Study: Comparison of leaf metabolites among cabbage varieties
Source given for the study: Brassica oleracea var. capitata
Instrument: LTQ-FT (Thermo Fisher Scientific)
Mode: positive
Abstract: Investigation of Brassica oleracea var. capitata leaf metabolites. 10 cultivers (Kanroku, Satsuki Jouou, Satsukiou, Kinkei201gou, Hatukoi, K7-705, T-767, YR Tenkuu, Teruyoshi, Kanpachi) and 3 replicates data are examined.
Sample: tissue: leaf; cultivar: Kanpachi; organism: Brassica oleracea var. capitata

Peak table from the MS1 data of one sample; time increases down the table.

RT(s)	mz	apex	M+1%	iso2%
2271	223.520	1.1e4	-	-
2271	235.185	8.5e3	-	-
2275	345.281	9.2e3	-	-
2275	1118.793	5.2e3	-	-
2277	1124.753	6.4e3	-	-
2279	382.029	2.7e4	-	-
2279	540.604	1.6e4	-	-
2281	554.175	1.3e4	-	-
2281	610.305	1.0e4	-	-
2281	469.339	6.2e3	-	-
2283	308.000	2.1e4	-	-
2283	1104.705	1.9e4	-	-
2283	389.111	1.3e4	-	-
2285	381.035	3.9e4	-	-
2285	143.118	9.5e3	-	-
2287	266.232	4.0e4	22	-
2287	811.441	8.1e3	-	-
2289	696.416	1.4e4	-	-
2289	378.017	9.6e3	-	-
2290	726.376	1.0e4	-	-
2292	1102.620	1.2e4	-	-
2292	377.046	1.1e4	-	-
2294	1124.722	1.1e4	-	-
2294	640.286	9.7e3	-	-
2294	833.500	9.0e3	-	-
2296	382.029	3.3e4	-	-
2296	615.404	2.3e4	-	-
2296	383.367	1.3e4	-	-
2296	683.464	1.2e4	-	-
2296	833.471	7.4e3	-	-
2298	253.088	7.4e3	-	-
2300	818.412	2.0e4	-	-
2300	1101.765	9.3e3	-	-
2302	309.997	1.7e4	-	-
2304	810.453	1.1e4	-	-
2304	345.282	8.5e3	-	-
2306	1118.646	2.6e4	-	-
2306	223.518	1.2e4	-	-
2306	266.228	7.7e3	-	-
2308	379.044	9.0e3	-	-
2310	818.914	1.8e4	-	-
2310	249.206	1.7e4	-	-
2310	1118.764	1.5e4	-	-
2310	726.390	9.7e3	-	-
2312	308.000	2.0e4	-	-
2312	309.997	1.9e4	-	-
2312	727.329	9.7e3	-	-
2312	143.117	9.4e3	-	-
2312	198.185	7.8e3	-	-
2314	266.232	3.9e4	-	-
2318	628.194	1.6e4	-	-
2320	249.206	1.7e4	-	-
2320	493.117	1.1e4	-	-
2320	1101.763	8.0e3	-	-
2320	541.613	7.9e3	-	-
2320	811.876	5.8e3	-	-
2322	551.351	3.4e4	-	-
2322	812.419	1.9e4	-	-
2325	338.341	1.3e4	-	-
2325	633.375	8.7e3	-	-
2325	609.235	8.2e3	-	-
2325	640.285	7.1e3	-	-
2327	1123.751	9.4e3	-	-
2329	382.029	2.8e4	-	-
2329	308.000	2.1e4	-	-
2331	381.035	3.6e4	-	-
2331	478.292	2.3e4	-	-
2331	612.208	1.6e4	-	-
2331	810.453	1.0e4	-	-
2333	541.281	3.9e4	-	-
2333	315.093	1.4e4	-	-
2333	541.615	1.3e4	-	-
2333	1104.706	1.1e4	-	-
2333	223.520	8.0e3	-	-
2333	708.438	7.2e3	-	-
2337	540.604	1.8e4	-	-
2337	812.417	1.1e4	-	-
2337	671.464	1.0e4	-	-
2337	359.261	8.0e3	-	-
2337	345.282	7.6e3	-	-
2339	540.593	1.3e4	-	-
2339	545.944	1.3e4	-	-
2341	811.904	1.2e4	-	-
2341	239.212	8.1e3	-	-
2343	266.232	3.5e4	-	-
2343	309.997	2.0e4	-	-
2343	338.341	1.6e4	-	-
2343	726.345	1.2e4	-	-
2343	378.018	7.6e3	-	-
2345	308.000	1.7e4	-	-
2345	1218.774	1.2e4	-	-
2345	707.450	9.3e3	-	-
2345	810.333	7.7e3	-	-
2349	1124.722	1.3e4	-	-
2349	376.288	8.4e3	-	-
2349	376.020	7.6e3	-	-
2349	810.956	7.1e3	-	-
2351	382.029	2.8e4	-	-
2351	383.367	1.6e4	-	-
2351	327.271	1.3e4	-	-
2351	694.452	1.1e4	-	-
2351	198.185	8.7e3	-	-
2352	266.232	4.3e4	-	-
2352	540.621	7.9e3	-	-
2354	520.339	4.5e4	-	-
2354	315.093	1.5e4	-	-
2354	612.288	8.7e3	-	-
2354	633.375	7.8e3	-	-
2354	609.237	6.7e3	-	-
2354	379.047	6.5e3	-	-
2356	381.035	3.8e4	-	-
2356	463.130	1.2e4	-	-
2356	1101.765	7.7e3	-	-
2358	449.266	3.3e4	-	-
2358	308.000	2.3e4	-	-
2358	559.341	9.9e3	-	-
2358	628.195	9.8e3	-	-
2358	1118.795	5.1e3	-	-
2360	833.500	1.1e4	-	-
2362	380.037	2.0e4	-	-
2362	235.166	5.9e3	-	-
2366	381.035	3.4e4	-	-
2366	389.111	1.5e4	-	-
2370	541.281	3.7e4	-	-
2370	338.341	3.0e4	-	-
2370	378.019	7.3e3	-	-
2372	478.292	3.6e4	-	-
2372	611.263	6.3e3	-	-
2374	1104.706	1.3e4	-	-
2376	381.035	3.9e4	-	-
2376	327.271	1.1e4	-	-
2376	811.900	1.1e4	-	-
2377	382.029	2.7e4	-	-
2377	381.026	1.0e4	-	-
2377	609.236	8.6e3	-	-
2377	707.481	5.6e3	-	-
2379	1146.752	1.1e4	-	-
2379	376.022	8.6e3	-	-
2379	620.391	8.3e3	-	-
2379	381.042	6.2e3	-	-
2383	608.267	9.9e3	-	-
2383	1123.751	9.0e3	-	-
2385	603.365	1.7e4	-	-
2385	376.287	1.0e4	-	-
2387	818.913	1.8e4	-	-
2387	249.206	1.6e4	-	-
2387	379.044	6.8e3	-	-
2389	339.345	9.8e3	-	-
2391	833.500	1.1e4	-	-
2391	810.955	1.1e4	-	-
2391	345.282	1.0e4	-	-
2391	469.340	8.0e3	-	-
2393	249.206	1.7e4	-	-
2393	728.365	1.4e4	-	-
2393	383.366	1.0e4	-	-
2397	610.211	1.2e4	-	-
2397	540.956	9.7e3	-	-
2399	1101.736	9.7e3	-	-
2399	633.375	6.4e3	-	-
2399	338.345	6.3e3	-	-
2401	493.117	1.4e4	-	-
2401	359.261	7.6e3	-	-
2401	811.882	5.5e3	-	-
2403	253.086	2.7e4	-	-
2403	379.043	1.5e4	-	-
2403	376.021	8.7e3	-	-
2403	715.453	8.4e3	-	-
2403	739.455	7.3e3	-	-
2405	308.000	2.2e4	-	-
2405	315.093	1.5e4	-	-
2405	463.130	1.5e4	-	-
2405	327.271	1.5e4	-	-
2406	541.616	1.9e4	-	-
2408	727.329	1.0e4	-	-
2408	540.622	8.9e3	-	-
2408	657.266	8.3e3	-	-
2410	308.000	2.0e4	-	-
2410	1219.776	7.3e3	-	-
2412	609.238	7.9e3	-	-
2412	595.473	7.7e3	-	-
2414	339.344	1.8e4	-	-
2414	851.548	1.1e4	-	-
2416	253.086	2.8e4	-	-
2416	249.206	1.4e4	-	-
2416	1101.765	8.5e3	-	-
2416	811.878	6.6e3	-	-
2418	381.035	3.6e4	-	-
2418	266.232	3.5e4	-	-
2418	376.288	9.7e3	-	-
2418	609.315	5.8e3	-	-
2420	223.525	1.0e4	-	-
2420	376.022	8.3e3	-	-
2422	709.471	1.2e4	-	-
2424	308.000	2.7e4	-	-
2424	339.345	2.0e4	-	-
2424	320.331	6.5e3	-	-
2424	726.390	6.5e3	-	-
2426	695.464	1.9e4	48	-
2426	389.111	1.3e4	-	-
2426	1124.722	1.3e4	-	-
2426	343.266	1.3e4	-	-
2427	726.345	1.3e4	-	-
2427	539.624	1.1e4	-	-
2427	710.475	9.9e3	-	-
2427	341.250	9.0e3	-	-
2429	376.306	2.5e4	-	-
2429	792.223	1.6e4	-	-
2429	1125.606	9.5e3	-	-
2431	867.371	3.2e4	40	-
2431	794.235	2.6e4	-	-
2431	299.149	2.1e4	-	-
2431	790.202	2.1e4	-	-
2431	1017.518	2.1e4	91	-
2431	460.269	2.0e4	-	-
2431	792.198	1.9e4	-	-
2431	453.167	1.4e4	-	-
2431	391.284	8.3e3	-	-
2431	198.185	8.1e3	-	-
2431	378.018	6.4e3	-	-
2433	846.396	2.3e4	-	-
2433	811.903	1.2e4	-	-
2433	1023.417	1.2e4	-	-
2433	532.282	1.1e4	-	-
2433	532.299	1.1e4	-	-
2433	612.289	1.0e4	-	-
2434	309.997	2.0e4	-	-
2434	383.367	1.8e4	-	-
2434	380.040	1.6e4	-	-
2434	601.350	1.3e4	-	-
2434	609.236	7.9e3	-	-
2436	532.347	1.9e4	-	-
2436	649.358	8.9e3	-	-
2438	223.519	8.4e3	-	-
2440	381.035	3.8e4	-	-
2441	469.340	7.5e3	-	-
2443	223.522	1.2e4	-	-
2443	610.299	1.2e4	-	-
2443	1139.575	8.9e3	-	-
2447	308.000	2.6e4	-	-
2447	249.206	1.6e4	-	-
2447	647.392	1.3e4	-	-
2449	811.401	3.1e4	-	-
2449	812.419	1.8e4	-	-
2449	811.901	1.1e4	-	-
2451	551.351	3.4e4	-	-
2451	382.029	2.9e4	-	-
2451	1118.763	1.2e4	-	-
2451	376.021	8.4e3	-	-
2453	609.291	4.5e4	-	-
2453	541.614	1.2e4	-	-
2453	601.349	1.0e4	-	-
2455	540.604	1.4e4	-	-
2455	1124.751	1.0e4	-	-
2455	811.439	7.6e3	-	-
2455	307.994	5.7e3	-	-
2457	480.157	1.4e4	-	-
2457	1218.774	9.1e3	-	-
2459	625.275	2.3e4	-	-
2459	315.093	1.4e4	-	-
2459	609.236	8.5e3	-	-
2461	726.377	1.3e4	-	-
2461	640.285	1.3e4	-	-
2461	610.211	1.1e4	-	-
2461	696.468	8.3e3	-	-
2461	339.341	7.3e3	-	-
2461	683.431	5.0e3	-	-
2462	1125.604	8.3e3	-	-
2462	552.354	8.1e3	-	-
2464	381.035	3.8e4	-	-
2464	376.021	1.1e4	-	-
2464	359.261	9.2e3	-	-
2466	683.464	2.4e4	-	-
2468	253.086	2.1e4	-	-
2470	449.266	2.1e4	-	-
2470	628.194	1.8e4	-	-
2470	780.544	1.5e4	-	-
2470	812.420	9.8e3	-	-
2470	573.488	8.9e3	-	-
2470	376.051	5.0e3	-	-
2472	1118.653	1.9e4	-	-
2472	932.630	1.5e4	-	-
2472	224.186	1.0e4	-	-
2472	855.502	8.0e3	-	-
2474	223.527	1.3e4	-	-
2474	1119.767	1.1e4	-	-
2476	381.035	3.5e4	-	-
2476	380.038	1.8e4	-	-
2476	379.046	9.2e3	-	-
2476	378.018	8.5e3	-	-
2478	810.453	1.3e4	-	-
2478	834.503	6.8e3	-	-
2480	378.049	6.2e3	-	-
2482	358.367	2.4e4	-	-
2482	249.206	2.0e4	-	-
2482	540.604	1.8e4	-	-
2482	327.271	1.6e4	-	-
2482	236.180	1.6e4	-	-
2482	693.413	6.0e3	-	-
2484	266.232	3.8e4	-	-
2484	546.278	1.6e4	-	-
2484	694.451	1.4e4	-	-
2486	308.000	2.7e4	-	-
2486	778.499	1.9e4	56	-
2486	540.622	6.0e3	-	-
2487	1102.617	1.4e4	-	-
2487	359.751	1.1e4	-	-
2487	561.818	8.7e3	-	-
2487	391.284	8.2e3	-	-
2487	236.177	8.1e3	-	-
2487	266.227	5.3e3	-	-
2489	778.523	2.0e4	-	-
2489	389.111	1.3e4	-	-
2489	377.047	8.9e3	-	-
2491	834.521	2.9e4	-	-
2491	539.615	1.3e4	-	-
2491	727.328	1.1e4	-	-
2491	235.165	7.3e3	-	-
2493	545.943	1.2e4	-	-
2493	376.021	1.0e4	-	-
2493	696.468	7.9e3	-	-
2495	541.281	3.5e4	-	-
2495	708.468	3.4e4	-	-
2495	383.367	1.8e4	-	-
2495	315.093	1.2e4	-	-
2495	609.237	9.4e3	-	-
2495	497.111	7.0e3	-	-
2497	818.413	2.6e4	-	-
2497	382.029	2.5e4	-	-
2497	253.086	1.9e4	-	-
2497	812.420	1.1e4	-	-
2497	541.615	1.0e4	-	-
2499	339.345	4.1e4	-	-
2499	537.149	6.2e3	-	-
2501	327.271	1.5e4	-	-
2501	253.081	5.5e3	-	-
2502	383.367	1.4e4	-	-
2502	378.017	6.1e3	-	-
2504	381.035	4.1e4	-	-
2504	612.287	1.2e4	-	-
2504	811.902	1.1e4	-	-
2504	540.621	8.7e3	-	-
2506	343.266	7.4e3	-	-
2508	249.206	1.4e4	-	-
2508	345.282	1.3e4	-	-
2508	1140.571	9.2e3	-	-
2510	551.351	3.9e4	-	-
2510	818.914	1.8e4	-	-
2516	309.997	2.3e4	-	-
2516	540.927	9.5e3	-	-
2518	339.345	3.4e4	-	-
2518	382.029	3.0e4	-	-
2518	470.357	2.6e4	-	-
2518	341.251	1.4e4	-	-
2518	235.185	7.5e3	-	-
2518	338.347	7.0e3	-	-
2518	378.018	6.4e3	-	-
2519	833.518	4.5e4	-	-
2519	266.232	3.3e4	-	-
2519	583.414	2.6e4	-	-
2519	1119.650	1.9e4	-	-
2519	338.334	1.4e4	-	-
2519	389.111	1.2e4	-	-
2521	249.206	1.6e4	-	-
2521	610.209	5.5e3	-	-
2523	609.291	4.6e4	-	-
2523	726.377	1.4e4	-	-
2523	612.208	1.3e4	-	-
2523	223.526	1.1e4	-	-
2523	726.346	1.0e4	-	-
2525	551.853	2.4e4	-	-
2525	253.086	1.8e4	-	-
2525	198.185	6.1e3	-	-
2527	1139.571	1.0e4	-	-
2527	1119.765	1.0e4	-	-
2527	1124.753	8.4e3	-	-
2529	541.281	4.0e4	-	-
2529	725.494	1.6e4	-	-
2529	671.464	1.4e4	-	-
2529	541.614	1.2e4	-	-
2531	269.815	1.4e4	-	-
2531	1102.619	8.3e3	-	-
2533	339.345	2.9e4	-	-
2535	382.029	2.8e4	-	-
2535	539.628	1.6e4	-	-
2535	545.944	1.4e4	-	-
2537	603.365	1.6e4	-	-
2539	266.232	2.8e4	-	-
2539	308.000	2.7e4	-	-
2539	696.467	9.6e3	-	-
2539	311.994	7.6e3	-	-
2539	381.027	6.2e3	-	-
2540	378.046	2.4e4	-	-
2540	480.308	1.8e4	-	-
2540	707.432	1.2e4	-	-
2540	610.306	1.0e4	-	-
2540	235.165	1.0e4	-	-
2540	609.238	1.0e4	-	-
2540	235.185	6.2e3	-	-
2540	610.212	6.1e3	-	-
2542	235.036	4.5e4	-	-
